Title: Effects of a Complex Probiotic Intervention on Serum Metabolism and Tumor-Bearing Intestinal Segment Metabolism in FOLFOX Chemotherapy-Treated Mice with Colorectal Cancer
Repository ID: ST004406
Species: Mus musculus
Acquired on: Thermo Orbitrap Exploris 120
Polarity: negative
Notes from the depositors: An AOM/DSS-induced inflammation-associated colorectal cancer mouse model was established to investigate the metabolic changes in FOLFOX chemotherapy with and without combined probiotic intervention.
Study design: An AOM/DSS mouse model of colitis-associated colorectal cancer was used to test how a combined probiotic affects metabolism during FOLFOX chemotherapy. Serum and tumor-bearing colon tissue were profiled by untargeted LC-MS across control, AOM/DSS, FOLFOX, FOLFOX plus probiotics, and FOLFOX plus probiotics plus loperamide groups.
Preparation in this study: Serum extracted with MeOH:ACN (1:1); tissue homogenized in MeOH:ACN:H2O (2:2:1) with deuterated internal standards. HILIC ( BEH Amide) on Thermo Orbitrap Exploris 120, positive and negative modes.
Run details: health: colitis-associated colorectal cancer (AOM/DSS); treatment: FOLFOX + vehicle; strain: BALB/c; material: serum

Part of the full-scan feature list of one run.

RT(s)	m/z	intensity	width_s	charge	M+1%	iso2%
220	231.087	2.9e4	4	-	-	-
221	203.028	2.6e5	17	1	7	-
221	579.037	7.5e4	6	1	26	-
221	259.118	5.9e4	3	-	-	-
221	445.130	5.2e4	4	-	-	-
221	157.050	4.5e4	2	-	-	-
221	115.003	5.7e5	3	-	-	-
221	495.055	9.8e4	7	-	-	-
221	677.013	3.0e4	5	-	-	-
222	189.076	2.3e5	3	-	-	-
222	267.071	1.0e5	3	-	-	-
222	473.073	9.5e4	8	-	-	-
222	391.070	9.4e4	7	1	15	-
222	559.121	8.1e4	4	1	16	-
222	477.118	8.1e4	4	-	-	-
222	581.103	6.6e4	6	-	-	-
222	499.100	5.6e4	5	-	-	-
222	555.076	5.5e4	6	1	21	-
222	747.088	4.8e4	5	1	22	-
222	371.041	4.6e4	5	-	-	-
222	641.124	4.3e4	5	-	-	-
222	497.035	4.2e4	5	-	-	-
222	665.085	4.1e4	5	-	-	-
222	645.170	3.8e4	6	-	-	-
222	663.106	3.4e4	5	-	-	-
222	563.167	3.1e4	8	-	-	-
223	145.050	1.8e5	4	-	-	-
223	249.046	1.2e5	7	-	-	-
223	413.052	1.2e5	7	1	13	-
223	331.049	9.0e4	7	-	-	-
223	395.115	6.1e4	7	-	-	-
223	309.067	5.7e4	7	-	-	-
223	417.097	4.4e4	4	-	-	-
223	511.029	3.2e4	5	-	-	-
223	335.094	2.8e4	7	-	-	-
224	231.042	1.6e5	8	1	22	-
224	231.036	3.1e4	9	-	-	-
224	246.013	2.8e4	9	-	-	-
224	298.113	7.5e5	3	-	-	-
224	227.064	3.2e5	9	-	-	-
